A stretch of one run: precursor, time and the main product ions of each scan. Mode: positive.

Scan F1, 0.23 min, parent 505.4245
strong (>30%): 59.0613 505.4247
medium (5-30%): 91.9334
weak (<5%): 53.8989 102.1282 238.9225 315.2687

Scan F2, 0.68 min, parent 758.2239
strong (>30%): 73.0476 91.0582 167.0556 299.0625 503.1073
medium (5-30%): 91.9326 149.0451 184.0735 225.0435 239.0959 281.0520 300.0628 344.9754 355.0698 359.0291 415.0362 429.0939
weak (<5%): 62.9123 63.0397 90.0070

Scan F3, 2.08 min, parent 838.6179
strong (>30%): 88.1128 463.3645
medium (5-30%): 91.9310 437.1952 464.3688
weak (<5%): 89.1159 438.1972

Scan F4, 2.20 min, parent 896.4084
strong (>30%): 119.0863 331.1309 433.1545 465.1807
medium (5-30%): 91.9312 175.0159 181.0258 354.9716 377.0930 387.1919 415.2137 437.1948 442.3838 466.1819
weak (<5%): 83.0498 107.9091 117.0102 135.0811 283.8979 314.3407

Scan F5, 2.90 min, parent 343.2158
strong (>30%): 59.0614 301.1420
medium (5-30%): 302.1450
weak (<5%): 89.0605 91.9313 303.1480

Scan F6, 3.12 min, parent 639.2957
strong (>30%): 59.0613
medium (5-30%): 91.9324
weak (<5%): 63.9866 71.9222 88.1126 104.1077 118.9734 237.7421 294.0194

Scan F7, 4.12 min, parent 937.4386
strong (>30%): 301.1418 659.2889
medium (5-30%): 91.9303 302.1447 660.2895

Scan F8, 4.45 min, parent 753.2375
strong (>30%): 84.9121
medium (5-30%): 59.0611 91.9318 753.2366
weak (<5%): 85.0766 102.1291 121.0014 163.8035 169.8883 172.8006 277.1440

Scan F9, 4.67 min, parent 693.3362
strong (>30%): 59.0613
medium (5-30%): 91.9327 693.3311
weak (<5%): 64.9785 73.0291 330.0854 373.3092 487.1638

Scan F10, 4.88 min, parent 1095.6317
strong (>30%): 427.3042 691.3149
medium (5-30%): 91.9313 104.1075 428.3082 692.3165
weak (<5%): 184.0741

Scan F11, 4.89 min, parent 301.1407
strong (>30%): 301.1421
medium (5-30%): 106.0655
weak (<5%): 78.0730 79.0691 102.0920 127.1311 141.0341 283.1742

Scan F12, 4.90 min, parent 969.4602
strong (>30%): 691.3155
medium (5-30%): 91.9319 692.3170
weak (<5%): 104.1073 332.9663 411.3012 546.3544 649.6417

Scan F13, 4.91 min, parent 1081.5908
strong (>30%): 691.3138
medium (5-30%): 104.1073 184.0733 692.3164
weak (<5%): 413.2664 904.0065

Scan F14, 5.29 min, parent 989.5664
strong (>30%): 659.2890
medium (5-30%): 184.0738 353.2667 660.2922
weak (<5%): 91.9311 659.1772

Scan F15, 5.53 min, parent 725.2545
strong (>30%): 59.0613 725.2557
medium (5-30%): 88.1126 91.9316

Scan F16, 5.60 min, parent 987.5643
strong (>30%): 987.5649
medium (5-30%): 91.9309 184.0739
weak (<5%): 311.3548 326.0828 618.3317 785.1589

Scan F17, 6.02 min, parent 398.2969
strong (>30%): 59.0613 398.2971
medium (5-30%): 91.9310 146.8385 162.9064 356.0153
weak (<5%): 50.9602 58.9128 74.9560 90.9779

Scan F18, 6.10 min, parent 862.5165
strong (>30%): 184.0738
medium (5-30%): 86.0971 91.9326 125.0001 770.6443 862.5130
weak (<5%): 61.9239 91.9278 185.0766 213.2073 260.0738 298.7641 331.6863 393.6529 398.1641 424.1775

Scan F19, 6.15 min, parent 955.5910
strong (>30%): 184.0740 955.5918
medium (5-30%): 86.0971 91.9306 111.8665 125.0001 219.1751 492.9704
weak (<5%): 248.1212

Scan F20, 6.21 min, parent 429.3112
strong (>30%): 390.3351 391.3383
medium (5-30%): 156.1387 174.1493 297.2800 376.3186 392.3415 429.3129
weak (<5%): 98.0972 377.3227 393.3441

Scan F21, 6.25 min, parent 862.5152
strong (>30%): 184.0738
medium (5-30%): 86.0974 125.0003 862.5129
weak (<5%): 66.0465 134.1629 266.2692 310.8479 410.2610 788.6503

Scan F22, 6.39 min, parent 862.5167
strong (>30%): 184.0739
medium (5-30%): 86.0972 125.0002 862.5146
weak (<5%): 77.9927 78.8899 108.9796 418.0904 459.7294 712.9874

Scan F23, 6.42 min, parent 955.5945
strong (>30%): 184.0741 955.5910
medium (5-30%): 86.0972 91.9315 219.1749 369.2064 677.4021
weak (<5%): 220.1766 221.7702 245.1457 245.8001 252.0261 268.7268 299.8462 301.1800 699.2200 736.0573

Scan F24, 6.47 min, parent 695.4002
strong (>30%): 59.0614 695.3947
medium (5-30%): 91.9281 91.9333 107.9009 252.7579 555.6760 670.2751
weak (<5%): 51.0128 198.0871 444.6767

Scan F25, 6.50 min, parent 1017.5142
strong (>30%): 84.9121
medium (5-30%): 86.0972 91.9308 184.0741 1017.5144
weak (<5%): 125.0005

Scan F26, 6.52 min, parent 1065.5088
strong (>30%): 132.9054
medium (5-30%): 184.0741 1065.5199
weak (<5%): 91.9320

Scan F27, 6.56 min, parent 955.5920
strong (>30%): 955.5928
medium (5-30%): 184.0737 219.1745 369.2044 677.4043
weak (<5%): 86.0972 91.9320 125.0004 185.0777 203.1436 259.1711 260.1721 301.1781 357.2078 371.2178 427.2449 443.2383 473.2541 631.3999 661.4126 678.4113 703.4202 899.5319

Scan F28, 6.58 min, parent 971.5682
strong (>30%): 184.0738 971.5687
medium (5-30%): 86.0972 91.9317 125.0006 185.0779
weak (<5%): 91.9266 107.9535

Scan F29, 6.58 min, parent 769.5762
strong (>30%): 769.5760
medium (5-30%): 329.2437 429.2765 463.3205
weak (<5%): 54.0433 59.0612 90.0219 91.9293 102.1288 104.9929 163.0151 330.2472 371.2557 428.2793 430.2819 462.3240 464.3276 503.3156 575.1848

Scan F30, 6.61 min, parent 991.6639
strong (>30%): 184.0739
medium (5-30%): 86.0973 125.0001 699.5182 954.5582 955.5733
weak (<5%): 71.0739 89.0605 91.9281 91.9336 146.9821 151.0672 185.0775 187.0023 199.0240 249.1620 263.0278 281.0299 503.5825 697.5015 700.5207 953.5784

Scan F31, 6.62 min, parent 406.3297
strong (>30%): 365.3248 406.3308
medium (5-30%): 99.0636 360.3239 366.3284
weak (<5%): 81.0531 364.3230

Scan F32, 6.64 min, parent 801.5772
strong (>30%): 341.2371 359.2476 443.2686
medium (5-30%): 323.2256 342.2402 397.2635 415.2743 444.2718
weak (<5%): 56.9656 131.0021 149.0124 324.2301 360.2515 663.5282 681.5315 755.5706

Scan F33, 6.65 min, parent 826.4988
strong (>30%): 329.2434 826.5011
medium (5-30%): 88.9980 184.0741 330.2474 432.1920 450.2034 456.1910 476.2186
weak (<5%): 62.9825 86.0972 89.0568 91.9309 400.6541 430.1728 433.1931 753.4634 784.4910

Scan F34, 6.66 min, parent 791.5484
strong (>30%): 341.2370 359.2478
medium (5-30%): 184.0739 323.2258 342.2400 397.2640 415.2739 433.2408 663.5269 681.5368 755.5739
weak (<5%): 56.9656 86.0971 91.9320 149.0126 324.2298 360.2518 416.2758 489.3117 664.5269 682.5374 756.5692 791.5477

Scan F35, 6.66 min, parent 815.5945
strong (>30%): 341.2370 359.2478 457.2845
medium (5-30%): 184.0739 323.2252 342.2394 397.2638 415.2742 458.2901
weak (<5%): 86.0971 91.9337 98.9756 131.0022 324.2307 360.2516 663.5231

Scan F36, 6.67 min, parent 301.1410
strong (>30%): 301.1427
medium (5-30%): 91.9282 91.9343 106.0656
weak (<5%): 83.9450 89.8803 102.0919 105.8864 133.0862 254.1325

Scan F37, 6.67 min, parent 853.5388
strong (>30%): 246.9797 341.2371 495.2319
medium (5-30%): 131.0020 149.0124 184.0734 228.9686 299.1397 323.2254 359.2489 496.2359
weak (<5%): 86.0972 91.9332 223.8127 286.1339 335.7106 541.1870 584.2590 585.2692 853.5436

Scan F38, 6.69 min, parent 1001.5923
strong (>30%): 259.1697 643.2938
medium (5-30%): 184.0738 203.1072 260.1730 644.2971
weak (<5%): 86.0971 91.9291 188.0838 381.2978

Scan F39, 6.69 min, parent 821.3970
strong (>30%): 184.0740 299.1399
medium (5-30%): 86.0972 91.9330 286.1331 300.1418 535.2659 584.2646 585.2723
weak (<5%): 227.1194 269.1049 271.1445

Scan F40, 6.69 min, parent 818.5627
strong (>30%): 341.2370 359.2479 460.2581
medium (5-30%): 91.9331 184.0743 323.2260 342.2410 360.2499 397.2617 461.2662
weak (<5%): 71.0865 86.0970 90.0011 91.9279 114.0117 131.0012 149.0128 163.8578 192.9438 193.9981 333.7984 341.3031 439.3254 457.2905 458.2866 459.2901 524.6423 614.4089

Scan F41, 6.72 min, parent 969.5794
strong (>30%): 184.0740 969.5727
medium (5-30%): 86.0972 125.0006 185.0767
weak (<5%): 259.1698 691.3644

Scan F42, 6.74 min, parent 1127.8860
strong (>30%): 769.5761
medium (5-30%): 184.0741 329.2421 429.2763 768.5745 770.5800
weak (<5%): 86.0972 125.0004

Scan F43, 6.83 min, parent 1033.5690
strong (>30%): 184.0739 413.2666 643.2939
medium (5-30%): 86.0973 91.9323 301.1413 414.2698 644.2990
weak (<5%): 100.9876 125.0005 131.8299 286.6851 330.6508 413.2122 555.7648 842.7625

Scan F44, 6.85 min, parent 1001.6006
strong (>30%): 643.2935
medium (5-30%): 184.0739 644.2975
weak (<5%): 86.0971 91.9333 381.2962

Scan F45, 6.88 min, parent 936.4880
strong (>30%): 184.0739
medium (5-30%): 86.0974 91.9312 125.0002 936.5013
weak (<5%): 83.9910 104.1071 124.9260 185.0782 270.7980 283.7706 441.3671

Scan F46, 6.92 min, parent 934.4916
strong (>30%): 184.0740
medium (5-30%): 86.0974 91.9337 125.0001 934.5023
weak (<5%): 77.9522 84.8841 91.9283 185.0769 192.0686 198.0892 387.6903 422.1707 713.2422 909.7236

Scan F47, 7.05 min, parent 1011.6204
strong (>30%): 219.1753 1011.6207
medium (5-30%): 91.9291 184.0741
weak (<5%): 86.0969 97.0815 106.8748 269.7940 270.1258 410.9668 575.4150 910.0643

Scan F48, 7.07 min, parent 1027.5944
strong (>30%): 184.0738 1027.5947
medium (5-30%): 86.0972 91.9277 91.9339 122.8467 124.9997 144.9364 164.9148 198.7645 216.0874 528.3609 737.3970
weak (<5%): 312.2530

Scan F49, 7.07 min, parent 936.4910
strong (>30%): 184.0739
medium (5-30%): 86.0973 91.9305 125.0003 936.4969
weak (<5%): 125.1287 185.0764 233.9946 435.9985 654.0599

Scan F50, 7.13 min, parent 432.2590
strong (>30%): 358.3092
medium (5-30%): 89.0604 91.9334 133.0862 359.3120 432.2589
weak (<5%): 59.0612 73.0581 90.9773 91.9281 131.1512 219.8511 396.7141 415.2560

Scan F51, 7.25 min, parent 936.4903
strong (>30%): 86.0973 184.0739
medium (5-30%): 125.0002 185.0773 936.4833
weak (<5%): 71.0740 75.1104 165.0481 259.8442 274.3401 912.0047

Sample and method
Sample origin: Homo sapiens
Instrument: Q-Exactive
Preparation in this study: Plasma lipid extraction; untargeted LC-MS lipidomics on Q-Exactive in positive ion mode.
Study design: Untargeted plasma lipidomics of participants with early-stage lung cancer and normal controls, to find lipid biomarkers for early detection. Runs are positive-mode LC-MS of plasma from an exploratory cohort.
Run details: clinical group: normal control; method: positive mode LC-MS, Q-Exactive; material: plasma
Study: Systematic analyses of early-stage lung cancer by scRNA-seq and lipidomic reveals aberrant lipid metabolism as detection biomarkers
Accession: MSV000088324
